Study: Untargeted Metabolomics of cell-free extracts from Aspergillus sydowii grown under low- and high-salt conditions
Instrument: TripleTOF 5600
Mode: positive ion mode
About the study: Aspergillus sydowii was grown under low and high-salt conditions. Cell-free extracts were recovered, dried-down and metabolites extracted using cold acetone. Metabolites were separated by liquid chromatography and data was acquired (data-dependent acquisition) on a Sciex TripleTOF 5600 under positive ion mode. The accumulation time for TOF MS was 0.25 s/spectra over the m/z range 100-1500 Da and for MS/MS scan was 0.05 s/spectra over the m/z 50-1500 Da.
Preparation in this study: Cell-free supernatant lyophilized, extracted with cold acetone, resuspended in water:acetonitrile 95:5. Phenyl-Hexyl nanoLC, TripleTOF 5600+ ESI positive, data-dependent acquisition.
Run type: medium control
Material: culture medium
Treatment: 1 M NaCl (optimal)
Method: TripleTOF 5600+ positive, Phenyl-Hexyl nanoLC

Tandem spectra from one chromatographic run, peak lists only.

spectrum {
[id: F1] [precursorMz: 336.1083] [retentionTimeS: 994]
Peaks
[204.0614,100] [336.1045,61] [300.2047,15] [202.1064,12]
[290.1231,11] [318.2068,10] [318.2343,9] [318.2549,9]
[208.0676,7] [159.0713,7] [184.1344,7] [292.0898,6]
[143.0953,5] [272.2058,4]
}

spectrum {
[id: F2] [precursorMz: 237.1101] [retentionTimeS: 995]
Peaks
[219.1544,100] [217.1410,64] [237.1071,64] [135.0807,53]
[177.1277,12] [195.1018,11] [131.0347,9] [191.0541,7]
[149.0437,7] [133.1059,6] [57.0735,6] [125.0570,6]
[122.9996,6] [119.0849,6]
}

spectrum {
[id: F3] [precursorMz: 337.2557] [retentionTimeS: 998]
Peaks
[337.2521,100] [319.2372,22] [273.2232,14] [209.1367,10]
[227.1457,8] [301.2150,8] [291.2356,7] [202.1138,5]
[145.1229,5] [143.1045,5] [255.2004,3] [243.1689,3]
[117.0879,2] [301.2267,2]
}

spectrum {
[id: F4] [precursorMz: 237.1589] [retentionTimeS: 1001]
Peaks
[237.1599,100] [219.1534,16] [181.0970,11] [217.1399,9]
[219.0909,4] [163.1052,1] [195.0986,1] [193.0879,1]
[145.0666,1] [219.1798,1] [121.0835,1]
}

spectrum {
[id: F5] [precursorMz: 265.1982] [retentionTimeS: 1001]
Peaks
[219.1559,100] [217.1398,88] [245.1725,18] [133.1003,16]
[247.1956,15] [247.1278,11] [179.0515,10] [247.1785,9]
[237.1775,8] [151.1121,7] [205.0809,7] [219.0806,6]
[175.1149,6] [91.0532,5]
}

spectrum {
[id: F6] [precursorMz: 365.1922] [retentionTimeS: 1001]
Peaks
[198.1112,100] [365.1870,28] [151.1084,20] [347.2156,17]
[150.1020,12] [167.1017,11] [133.0487,9] [135.0795,9]
[168.1207,6] [202.1084,6] [347.2687,5] [346.1706,5]
[324.1162,5] [277.1430,4]
}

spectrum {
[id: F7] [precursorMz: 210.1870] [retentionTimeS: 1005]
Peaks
[210.1848,100] [182.1189,20] [136.1137,4] [164.1099,3]
[95.0883,3] [181.1604,3] [146.9807,2] [140.0468,2]
[164.0340,2] [164.0730,2] [192.0131,1] [192.1434,1]
[192.1656,1] [109.0954,1]
}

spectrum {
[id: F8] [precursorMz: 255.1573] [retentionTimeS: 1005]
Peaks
[255.1573,100] [237.0663,44] [209.0728,14] [237.1535,11]
[237.1931,7] [209.1649,5] [237.1082,4] [219.1741,4]
[214.0406,4] [167.0609,4] [209.1360,3] [195.0672,3]
[167.1034,3] [135.1205,3]
}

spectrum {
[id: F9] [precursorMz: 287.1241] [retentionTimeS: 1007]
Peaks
[226.2150,100] [270.2372,25] [111.1210,10] [202.1121,10]
[251.1617,10] [143.0950,6] [251.2040,5] [269.1944,5]
[83.0888,4]
}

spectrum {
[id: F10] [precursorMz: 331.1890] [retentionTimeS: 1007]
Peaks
[331.1872,100] [277.2134,12] [313.2587,10] [313.1728,8]
[273.1273,7] [139.1167,6] [295.2208,6] [313.2323,5]
[145.0535,4] [98.9846,3] [257.1737,2] [207.1400,2]
[313.1201,2] [161.1298,2]
}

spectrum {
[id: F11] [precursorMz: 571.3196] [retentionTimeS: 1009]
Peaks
[571.3179,100] [371.2140,52] [202.1084,11] [324.2213,9]
[397.2379,5] [123.1190,4] [314.2057,4] [331.1759,3]
[453.2934,3] [402.2046,3]
}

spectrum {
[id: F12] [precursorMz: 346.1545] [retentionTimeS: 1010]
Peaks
[182.0577,100] [275.2156,86] [301.1282,86] [293.2060,85]
[311.2099,61] [301.1429,60] [329.1346,54] [328.1767,54]
[95.0846,51] [137.1323,44] [144.0791,42] [135.1231,35]
[275.1949,33] [272.0863,33]
}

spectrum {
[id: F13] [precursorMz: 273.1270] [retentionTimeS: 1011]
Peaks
[273.1268,100] [163.1468,8] [149.1319,8] [161.1298,7]
[217.2001,6] [255.2140,6] [177.1644,5] [203.1837,5]
[109.0981,4] [189.1698,4] [135.1169,3] [123.1168,3]
[167.1427,3] [107.0843,2]
}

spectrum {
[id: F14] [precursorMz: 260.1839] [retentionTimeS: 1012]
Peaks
[217.1415,100] [219.1554,66] [260.1843,29] [242.0805,9]
[225.1485,6] [204.1440,6] [242.1101,5]
}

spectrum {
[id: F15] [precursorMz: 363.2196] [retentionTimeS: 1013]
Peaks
[363.2245,100] [345.2108,100] [327.2133,18] [345.1898,15]
[345.2475,12] [299.1874,12] [202.1145,6] [327.2392,6]
[147.0825,6] [151.0542,5] [195.1352,5] [169.0571,5]
[123.1225,5] [133.1036,4]
}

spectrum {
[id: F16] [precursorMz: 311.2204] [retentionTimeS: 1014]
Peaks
[293.2074,100] [311.2164,71] [275.2030,47] [223.0642,28]
[223.1412,15] [275.1818,15] [207.0267,13] [195.1388,12]
[171.1057,10] [257.1961,9] [163.1128,8] [177.1297,8]
[221.0734,7] [133.0957,6]
}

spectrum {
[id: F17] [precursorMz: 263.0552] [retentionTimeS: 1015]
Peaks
[263.0554,100] [139.0413,12] [245.0970,9] [202.1424,8]
[227.1485,5] [245.1201,2] [233.1576,2] [221.1131,2]
[187.0776,2] [245.1645,2] [245.1402,2] [245.2396,2]
[217.1440,2] [217.1295,1]
}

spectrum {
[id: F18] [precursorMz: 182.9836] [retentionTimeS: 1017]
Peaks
[141.9575,100] [155.0453,27] [127.0151,22] [105.0341,22]
[137.9643,22] [97.9692,19] [98.9853,12] [138.9705,10]
[141.9349,8] [155.0654,8] [137.0533,7] [141.0437,6]
[147.1147,6] [137.0169,6]
}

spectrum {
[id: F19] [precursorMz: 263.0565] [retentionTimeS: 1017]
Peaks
[263.0553,100] [202.1456,7] [139.0398,7] [187.0763,6]
[203.1373,5] [245.1092,5] [245.1548,3] [142.1193,2]
[123.1129,1] [227.1804,1] [221.1120,1]
}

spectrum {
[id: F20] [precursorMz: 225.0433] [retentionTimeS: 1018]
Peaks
[209.0307,100] [211.0081,7] [207.0295,4]
}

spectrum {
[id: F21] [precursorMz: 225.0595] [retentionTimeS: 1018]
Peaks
[209.0291,100] [225.0615,83] [179.1268,7] [123.0016,5]
[207.1417,5] [179.0643,5] [211.0120,4]
}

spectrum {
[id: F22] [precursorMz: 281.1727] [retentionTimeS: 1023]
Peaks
[281.1698,100] [245.1481,46] [263.1589,29] [263.2021,25]
[227.1519,23] [240.0532,21] [202.1029,20] [133.0989,19]
[151.0272,17] [223.1146,17] [205.1227,16] [235.1803,15]
[150.0269,14] [205.1082,13]
}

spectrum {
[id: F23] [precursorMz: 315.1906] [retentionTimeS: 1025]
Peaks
[250.1555,100] [223.1093,98] [279.2242,89] [269.1943,86]
[202.1071,84] [297.1887,79] [279.1834,69] [294.8495,65]
[257.2311,57] [243.1502,53] [297.2205,51] [86.0964,49]
[257.0724,46] [195.1127,46]
}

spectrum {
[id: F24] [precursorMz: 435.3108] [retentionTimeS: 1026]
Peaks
[353.2470,100] [371.2532,51] [335.2336,27] [271.1727,17]
[389.2731,14] [245.1478,6] [317.2212,5]
}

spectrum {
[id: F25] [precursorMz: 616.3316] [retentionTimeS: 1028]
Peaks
[616.3344,100] [402.2103,37] [360.1645,36] [258.1660,19]
[216.1250,16] [274.2780,7] [159.0638,6] [123.1167,4]
[258.1830,4] [362.1927,3] [201.1189,3] [284.1845,3]
[176.0956,3] [145.0432,2]
}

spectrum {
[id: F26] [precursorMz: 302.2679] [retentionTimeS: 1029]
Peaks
[302.2690,100] [241.2339,12] [284.2617,6] [242.2391,4]
[173.0066,2] [272.2650,2] [212.2305,2] [240.2271,2]
[200.2412,2] [287.0552,2] [284.2347,2] [267.1474,1]
[168.0043,1] [207.1378,1]
}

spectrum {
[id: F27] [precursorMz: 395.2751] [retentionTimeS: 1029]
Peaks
[289.2134,100] [307.2284,21] [271.2025,16] [253.1994,6]
}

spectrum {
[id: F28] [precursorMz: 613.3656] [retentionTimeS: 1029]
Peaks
[613.3654,100] [399.2478,46] [216.1226,36] [289.2174,22]
[298.2022,7] [595.4332,6] [307.2353,4] [416.2198,4]
[271.2029,4] [123.1155,4] [138.1334,3] [274.2733,3]
[425.2599,3] [307.2135,2]
}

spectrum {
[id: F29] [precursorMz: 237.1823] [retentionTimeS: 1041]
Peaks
[237.1840,100] [219.1572,78] [217.1405,56] [177.1592,7]
[201.1685,6] [137.1314,5] [181.1273,5] [123.1152,5]
[149.0924,5] [227.0361,5] [195.0999,4] [163.1072,4]
[121.0999,4] [219.2023,4]
}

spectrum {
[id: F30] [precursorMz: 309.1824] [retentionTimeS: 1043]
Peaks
[291.2009,100] [281.1858,86] [273.1831,78] [235.1756,70]
[221.1530,44] [150.0927,32] [221.1822,30] [178.0878,29]
[164.1065,23] [245.1879,21] [219.1417,18] [255.1816,17]
[136.1133,16] [267.2012,16]
}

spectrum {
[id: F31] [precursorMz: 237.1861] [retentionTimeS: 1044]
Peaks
[237.1849,100] [217.1394,67] [219.1600,64] [177.1631,22]
[201.1715,6] [175.1423,6] [135.1050,6] [128.9468,6]
[219.1000,6] [181.1225,5] [167.1091,5] [159.1197,5]
[109.1009,4] [191.1813,4]
}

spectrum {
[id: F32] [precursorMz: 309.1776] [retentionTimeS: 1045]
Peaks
[291.1944,100] [273.1884,52] [281.1877,41] [235.1809,29]
[221.1560,20] [164.1042,18] [178.0867,14] [263.1988,12]
[150.0869,12] [245.1866,10] [251.1619,10] [137.0893,9]
[203.1223,9] [291.1379,9]
}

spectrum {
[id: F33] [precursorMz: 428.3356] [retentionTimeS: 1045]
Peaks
[428.3383,100] [328.2506,26] [369.1648,12] [387.1737,9]
[387.1550,7] [213.0556,7] [288.2169,6] [229.0391,6]
[202.1085,5] [369.1914,5] [201.1009,4] [149.0945,4]
[369.1410,4] [364.1621,3]
}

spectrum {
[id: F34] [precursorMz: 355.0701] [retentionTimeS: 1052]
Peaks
[355.0695,100] [266.9986,38] [289.2923,18] [299.0898,12]
[179.0327,11] [337.2452,6] [136.0615,5] [337.1159,5]
[255.2142,4] [293.1047,4] [73.0486,4] [195.1367,4]
[285.0080,4] [311.1192,4]
}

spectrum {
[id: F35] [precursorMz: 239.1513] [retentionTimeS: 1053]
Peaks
[239.1516,100] [191.1360,17] [124.1103,12] [193.0440,11]
[197.0743,10] [138.0483,9] [221.0858,5] [123.1115,4]
[151.0328,4] [123.0797,3] [221.1498,3] [123.0046,3]
[192.1432,3] [122.1015,2]
}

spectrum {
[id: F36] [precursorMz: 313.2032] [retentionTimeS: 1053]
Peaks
[295.2279,100] [277.2163,48] [255.1597,11] [195.1374,10]
[169.1222,6] [141.1273,5] [259.2093,4]
}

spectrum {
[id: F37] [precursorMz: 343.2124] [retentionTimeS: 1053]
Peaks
[240.2325,100] [255.1594,70] [195.1383,57] [253.1984,6]
[325.2442,5]
}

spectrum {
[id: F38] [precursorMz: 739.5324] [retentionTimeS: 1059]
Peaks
[355.2628,100] [195.1375,34] [373.2727,33] [155.1072,15]
[277.2155,10] [337.2523,10] [213.1581,7] [295.2226,5]
[215.1623,5] [149.1293,4] [295.2366,4] [374.2776,4]
[159.1184,4]
}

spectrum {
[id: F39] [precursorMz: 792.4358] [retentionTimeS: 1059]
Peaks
[366.1572,100] [384.1700,94] [444.1915,87] [427.1946,69]
[674.3323,57] [426.1906,52] [445.2015,52] [254.0632,47]
[266.0616,46] [774.4500,43] [644.3530,32] [426.1696,29]
[635.2803,29] [644.3256,25]
}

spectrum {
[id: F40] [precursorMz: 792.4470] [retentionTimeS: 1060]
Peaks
[384.1662,100] [366.1506,78] [665.3452,59] [426.1783,50]
[462.2064,44] [266.0631,33] [444.1979,31] [774.4285,31]
[338.1592,31] [427.1912,29] [445.1888,28] [674.3588,28]
[408.1742,22] [647.3055,21]
}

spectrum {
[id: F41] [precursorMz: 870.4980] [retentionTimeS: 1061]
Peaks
[852.4698,100] [444.1944,89] [426.1859,82] [870.4891,59]
[834.4656,36] [408.1752,31] [462.2094,24] [816.4684,12]
[852.5333,12] [444.2274,10] [834.5162,10] [382.1654,8]
[798.4678,6] [424.1693,6]
}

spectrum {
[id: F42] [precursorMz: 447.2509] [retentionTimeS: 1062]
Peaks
[447.2483,100] [343.0157,66] [119.0851,14] [431.0816,13]
[341.0173,13] [133.0635,13] [429.2397,11] [342.0172,10]
[151.0736,7] [429.2853,6] [147.0634,5] [326.9869,5]
[355.2614,4] [149.0605,3]
}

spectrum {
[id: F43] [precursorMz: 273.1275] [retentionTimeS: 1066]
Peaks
[273.1257,100] [255.2139,5] [143.9590,4] [189.1227,4]
[190.9832,3] [185.1508,2] [232.0384,2] [254.8745,2]
[255.2001,2] [245.2327,2] [255.1798,1] [255.0863,1]
}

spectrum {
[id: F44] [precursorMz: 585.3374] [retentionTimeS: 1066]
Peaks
[585.3386,100] [216.1230,45] [371.2177,29] [324.2190,3]
[538.3388,3] [298.2000,3] [123.1171,3] [202.1086,2]
[159.0650,2] [242.1401,2]
}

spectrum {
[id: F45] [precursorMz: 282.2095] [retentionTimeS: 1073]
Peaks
[265.1794,100] [282.2119,98] [236.0743,14] [264.2005,14]
[219.1743,11] [241.0588,5] [236.1566,5] [236.2076,5]
[246.1950,4] [237.1754,4]
}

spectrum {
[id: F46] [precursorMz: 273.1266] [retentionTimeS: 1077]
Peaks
[273.1256,100] [255.0993,16] [214.0884,11] [159.1268,7]
[255.2165,7] [255.2313,5] [167.1375,4] [185.1397,3]
[158.0251,3] [158.0303,3] [161.0945,2] [255.2470,2]
[147.1156,2] [145.0999,2]
}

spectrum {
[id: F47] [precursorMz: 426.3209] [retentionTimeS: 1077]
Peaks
[426.3158,100] [380.3175,35] [408.3094,12] [355.2632,6]
[373.2677,4] [295.2242,3] [277.2136,2] [362.3112,2]
[132.0995,2] [408.2640,2] [362.1511,2] [311.2426,2]
[408.1852,2] [380.2833,2]
}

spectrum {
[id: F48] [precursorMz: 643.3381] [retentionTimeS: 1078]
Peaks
[643.3401,100] [429.2227,63] [216.1225,30] [260.1147,7]
[382.2154,5] [455.2396,4] [123.1160,4]
}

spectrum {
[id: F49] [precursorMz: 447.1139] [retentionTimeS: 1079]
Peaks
[343.0161,100] [431.0873,21] [341.0186,20] [342.0185,17]
[225.9616,10] [133.0638,9] [429.2974,8] [269.9515,7]
[326.9890,6] [207.0375,5] [223.0656,5] [147.0638,5]
[429.2745,4]
}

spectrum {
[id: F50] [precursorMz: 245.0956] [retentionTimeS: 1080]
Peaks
[245.0933,100] [157.1190,9] [163.0540,7] [153.1228,7]
[227.1586,6] [163.1526,6] [135.1183,4] [204.0094,4]
[171.1370,4] [163.0650,3] [175.0471,3] [129.0064,2]
[157.0310,2] [140.9802,2]
}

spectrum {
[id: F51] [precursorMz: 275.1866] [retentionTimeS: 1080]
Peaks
[113.0604,100] [257.1841,35] [234.0213,28] [147.1166,18]
[188.0032,15] [138.0456,14] [188.9874,13] [163.1161,12]
[160.0253,10] [239.1862,9] [187.0025,7] [133.1044,6]
[183.1064,5] [135.0376,5]
}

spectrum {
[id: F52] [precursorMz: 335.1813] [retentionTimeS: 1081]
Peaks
[335.1806,100] [317.2073,72] [299.2027,22] [207.1381,14]
[317.2368,6] [271.2094,6] [207.0638,5] [289.1529,5]
[333.3406,4] [289.1021,4] [333.3162,4] [147.1189,4]
[319.1990,4] [163.1126,4]
}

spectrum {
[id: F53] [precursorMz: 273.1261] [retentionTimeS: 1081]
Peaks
[273.1289,100] [255.1795,6] [255.1054,6] [255.2167,3]
[227.1044,2] [214.0764,2] [185.1869,2] [143.9569,2]
[231.1181,1] [227.1799,1] [190.9847,1] [177.0617,1]
[256.1653,1] [185.1466,1]
}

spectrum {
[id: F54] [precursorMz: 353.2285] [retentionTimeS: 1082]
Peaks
[353.2286,100] [335.2185,23] [332.3197,16] [270.2768,3]
[253.1069,3] [261.2093,2] [289.2301,2] [185.0404,2]
[307.1729,2] [299.1940,2] [202.1045,1] [202.1246,1]
[270.2582,1]
}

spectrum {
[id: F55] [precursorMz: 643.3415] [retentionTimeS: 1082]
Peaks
[643.3436,100] [216.1238,44] [429.2267,41] [382.2199,10]
[596.3452,7] [260.1206,6] [298.2065,5] [123.1163,4]
[176.0895,3] [455.2174,2] [242.1353,2] [159.0643,2]
}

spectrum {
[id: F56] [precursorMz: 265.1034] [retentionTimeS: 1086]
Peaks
[217.1401,100] [219.1560,97] [265.1034,50] [245.1713,28]
[247.1847,24] [247.1310,11] [237.1641,5] [247.2428,5]
[91.0543,4] [149.0750,4]
}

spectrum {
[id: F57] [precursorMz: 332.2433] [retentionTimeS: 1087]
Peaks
[332.2448,100] [270.2815,27] [136.0635,12] [279.2334,4]
[268.2069,3] [314.2925,3] [314.3053,3] [279.1847,2]
[121.0989,2] [88.0758,1]
}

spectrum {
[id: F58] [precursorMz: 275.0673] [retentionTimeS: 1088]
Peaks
[275.0682,100] [257.1914,8] [188.9820,6] [234.0137,6]
[257.1409,6] [229.1901,6] [133.0998,5] [257.0360,4]
[218.9972,4] [257.1073,4] [187.1374,4] [229.2037,3]
[119.0839,3] [177.1243,3]
}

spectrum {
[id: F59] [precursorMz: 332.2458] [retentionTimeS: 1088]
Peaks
[332.2429,100] [270.2778,10] [136.0617,9] [279.2269,7]
[179.1445,5] [155.1048,5] [314.2942,3] [279.2406,3]
[272.8896,3] [197.1503,2] [202.0985,2] [314.1561,2]
[297.2011,2] [274.1317,2]
}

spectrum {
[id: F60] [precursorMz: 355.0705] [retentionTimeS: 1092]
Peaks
[355.0674,100] [266.9939,47] [295.8897,7] [73.0490,6]
[319.2215,5] [175.1048,5] [285.1398,5] [281.0970,5]
[337.2645,4] [195.1243,3]
}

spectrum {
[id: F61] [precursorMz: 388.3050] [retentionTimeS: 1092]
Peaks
[388.3053,100] [105.0706,19] [270.2781,18] [106.0749,10]
[355.0672,3] [371.0910,3] [121.0660,3] [370.2940,2]
[244.2614,2] [145.0523,2] [266.9964,1] [312.2110,1]
[370.2448,1] [370.2150,1]
}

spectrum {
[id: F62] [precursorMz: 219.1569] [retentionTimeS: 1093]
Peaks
[140.9999,100] [217.1400,78] [203.1455,19] [77.0401,14]
[135.0665,8] [157.1011,7] [149.0828,6] [191.1387,5]
[177.0909,5] [201.1642,5] [159.9876,5] [201.0961,5]
[59.0339,4] [163.1037,4]
}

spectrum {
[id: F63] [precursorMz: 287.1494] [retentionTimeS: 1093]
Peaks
[269.2671,100] [113.0596,35] [269.2098,5]
}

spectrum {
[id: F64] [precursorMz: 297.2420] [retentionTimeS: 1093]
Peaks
[281.0524,100] [279.2289,49] [261.2177,13] [155.1062,5]
[109.1036,5] [265.0252,4] [137.1352,4]
}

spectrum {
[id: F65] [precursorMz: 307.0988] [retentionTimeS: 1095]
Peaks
[217.1395,100] [219.0473,91] [219.1575,86] [265.1977,51]
[247.1846,27] [245.1705,16] [289.1868,10] [289.1616,7]
[251.1281,7] [247.1304,6] [237.1694,6] [271.1731,6]
[140.9991,5] [91.0532,5]
}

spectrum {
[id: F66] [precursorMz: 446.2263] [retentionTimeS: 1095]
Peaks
[342.0166,100] [341.0195,44] [430.0893,35] [446.2324,8]
[147.0622,7] [149.0555,7] [428.2846,6] [60.0564,6]
[73.0469,5] [325.9795,4]
}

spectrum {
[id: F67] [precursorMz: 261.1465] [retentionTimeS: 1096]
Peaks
[261.1453,100] [218.1449,21] [220.1575,13] [217.1324,3]
[225.1538,3] [243.1376,3] [203.1045,2] [243.1839,2]
[173.0134,2] [161.0509,2] [215.1822,2] [219.1693,2]
[243.1631,1] [157.0309,1]
}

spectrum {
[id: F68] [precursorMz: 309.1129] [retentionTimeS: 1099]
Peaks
[161.0940,100] [149.0574,90] [161.0596,59] [203.1076,56]
[273.1827,34] [105.0322,29] [291.1866,22] [291.2027,19]
[219.1474,15] [221.1096,12] [221.1477,12] [221.1616,12]
[263.2018,11] [249.1766,10]
}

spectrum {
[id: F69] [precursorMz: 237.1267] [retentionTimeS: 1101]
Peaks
[219.1547,100] [217.1402,69] [105.0338,14] [179.1088,5]
}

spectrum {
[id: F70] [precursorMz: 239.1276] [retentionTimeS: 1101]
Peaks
[165.0541,100] [221.1519,45] [183.0660,34] [203.1475,11]
[137.0601,9] [221.1208,9] [161.1301,9] [222.1842,8]
[123.0450,8] [185.1285,5] [185.1395,5] [197.0766,4]
}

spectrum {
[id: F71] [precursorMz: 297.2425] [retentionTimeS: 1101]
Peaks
[281.0499,100] [279.2306,67] [261.2215,9] [265.0197,8]
[133.0640,8] [279.1886,5] [113.0941,4]
}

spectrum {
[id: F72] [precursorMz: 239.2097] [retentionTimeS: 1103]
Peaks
[165.0547,100] [221.1526,89] [222.1862,57] [183.0634,45]
[203.1438,37] [239.2085,29] [161.1358,18] [194.1896,17]
[185.1317,14] [219.1376,12] [221.1201,10] [137.0589,9]
[123.0432,9] [193.0397,9]
}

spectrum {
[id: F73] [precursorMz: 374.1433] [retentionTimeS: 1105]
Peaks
[358.0698,100] [269.9948,32] [356.2671,22] [267.9989,14]
[356.2036,11] [269.0055,11] [97.0276,8] [137.0948,8]
[333.1463,8] [153.0895,7] [268.9887,7] [356.3042,7]
[333.0659,6] [119.0892,6]
}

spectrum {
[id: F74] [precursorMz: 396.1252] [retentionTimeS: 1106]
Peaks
[396.1281,100] [213.0357,69] [349.1245,63] [351.1006,6]
[350.1557,4] [168.0374,3]
}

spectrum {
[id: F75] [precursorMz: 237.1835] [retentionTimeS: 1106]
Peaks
[219.1559,100] [217.1413,85] [237.1853,52] [109.0985,6]
[95.0850,6] [201.1689,4]
}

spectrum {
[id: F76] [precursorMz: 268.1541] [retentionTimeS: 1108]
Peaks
[227.1043,100] [222.1812,92] [250.1232,29] [250.1904,23]
[233.1371,22] [227.1209,18] [222.1370,18] [136.0601,17]
[240.1678,13] [220.1407,12] [153.1316,10] [233.1521,9]
[203.1001,9] [224.1000,6]
}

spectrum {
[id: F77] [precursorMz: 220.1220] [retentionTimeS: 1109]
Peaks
[205.1600,100] [176.0948,46] [167.0932,27] [218.1510,19]
[154.1030,18] [204.1482,12] [218.1398,10] [89.0664,9]
[158.0886,6]
}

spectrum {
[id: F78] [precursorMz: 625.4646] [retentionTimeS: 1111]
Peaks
[277.2156,100] [295.2317,13] [259.2092,12] [173.1281,9]
[191.1450,7] [121.1021,7] [209.1549,6] [241.1958,6]
[195.1373,5] [161.1350,4] [149.1280,4]
}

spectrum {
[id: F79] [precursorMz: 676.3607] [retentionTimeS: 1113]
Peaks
[366.1582,100] [278.0961,53] [367.1593,45] [348.1416,40]
[308.1027,31] [364.1577,14] [264.0751,13] [365.1419,13]
[347.1164,13] [335.2206,12] [236.0692,11] [276.1027,10]
[306.1101,10] [297.0856,10]
}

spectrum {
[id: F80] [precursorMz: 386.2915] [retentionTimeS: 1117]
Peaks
[270.2750,100] [194.1551,48] [221.0983,23] [209.1614,22]
[351.1802,21] [275.2005,19] [254.1859,18] [203.1039,16]
[254.1719,12] [332.2940,7] [145.0472,7]
}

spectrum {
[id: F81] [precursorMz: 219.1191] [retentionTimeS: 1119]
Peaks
[219.1204,100] [191.0882,76] [217.1397,60] [175.0933,15]
[149.0718,7] [203.1449,5] [177.9958,4] [175.0592,4]
[140.9984,4] [129.0749,4] [135.0586,3] [91.0574,3]
[187.0907,3] [59.0338,3]
}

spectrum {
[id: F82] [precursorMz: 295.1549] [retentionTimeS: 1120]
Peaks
[277.2157,100] [259.2058,23] [137.0961,10] [241.1964,6]
[85.0657,6] [177.1280,5] [151.1107,5] [185.1263,4]
[149.1331,4]
}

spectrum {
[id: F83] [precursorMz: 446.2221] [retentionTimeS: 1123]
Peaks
[342.0136,100] [341.0176,29] [430.0870,17] [147.0650,14]
[60.0583,12] [119.0863,8] [430.1166,7] [428.3154,6]
[148.0688,5] [324.9922,5] [282.0537,4]
}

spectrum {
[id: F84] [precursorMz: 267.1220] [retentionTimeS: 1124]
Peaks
[121.0661,100] [249.1855,82] [221.1624,64] [147.0638,62]
[219.1401,58] [129.0546,49] [69.0358,31] [249.0644,30]
[221.1505,28] [247.1690,28] [249.1490,20] [105.0776,18]
[249.1342,18] [221.1766,17]
}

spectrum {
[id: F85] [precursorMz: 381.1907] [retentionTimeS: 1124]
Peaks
[195.1414,100] [381.1926,83] [145.0466,22] [237.1437,16]
[137.0936,15] [317.1879,13] [193.1633,13] [197.1604,10]
[345.2436,10] [177.1231,9] [219.1438,8] [255.1574,8]
[237.1611,8] [219.1359,7]
}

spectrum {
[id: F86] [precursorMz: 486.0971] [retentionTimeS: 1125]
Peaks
[247.0013,100] [233.9986,83] [316.3235,80] [169.9641,65]
[245.9890,59] [440.1102,49] [260.0111,33] [248.0127,33]
[189.9552,28] [320.0332,25] [260.0256,22] [290.0203,21]
[199.9751,20] [185.9968,19]
}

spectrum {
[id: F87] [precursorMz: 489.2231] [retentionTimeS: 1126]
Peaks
[105.0704,100] [443.1008,41] [441.0857,33] [489.2271,24]
[119.0501,17] [249.1128,11] [323.0426,10] [273.1260,8]
[321.0336,7] [265.1248,7] [221.0089,6] [369.1779,6]
[261.1813,5] [121.0670,5]
}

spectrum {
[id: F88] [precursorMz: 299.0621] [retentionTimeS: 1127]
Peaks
[283.0489,100] [281.2276,59] [281.0510,15] [187.0001,12]
[263.2357,10] [245.2253,6] [257.2491,6] [181.0117,6]
[145.1011,5] [171.1164,5] [243.0688,5] [253.1953,5]
[267.0199,5] [281.1326,4]
}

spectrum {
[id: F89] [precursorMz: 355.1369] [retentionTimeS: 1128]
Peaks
[355.1331,100] [266.9994,16] [337.2531,11] [197.0762,4]
[319.2322,3] [223.0969,3] [73.0476,2] [201.1107,1]
[337.1733,1] [223.1449,1] [245.1861,1] [284.2618,1]
[213.1590,1] [153.0150,1]
}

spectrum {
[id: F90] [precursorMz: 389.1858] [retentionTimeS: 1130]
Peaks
[105.0700,100] [106.0732,46] [202.1001,18] [353.2780,16]
[122.0711,13] [281.0399,11] [371.3073,9] [223.0607,9]
[123.0697,7] [71.0348,7] [279.2211,6] [112.0433,4]
}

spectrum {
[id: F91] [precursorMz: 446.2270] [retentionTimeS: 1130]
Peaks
[342.0177,100] [60.0588,36] [430.0994,32] [341.0262,22]
[341.0105,11] [208.0232,6] [133.0590,6] [73.0518,5]
}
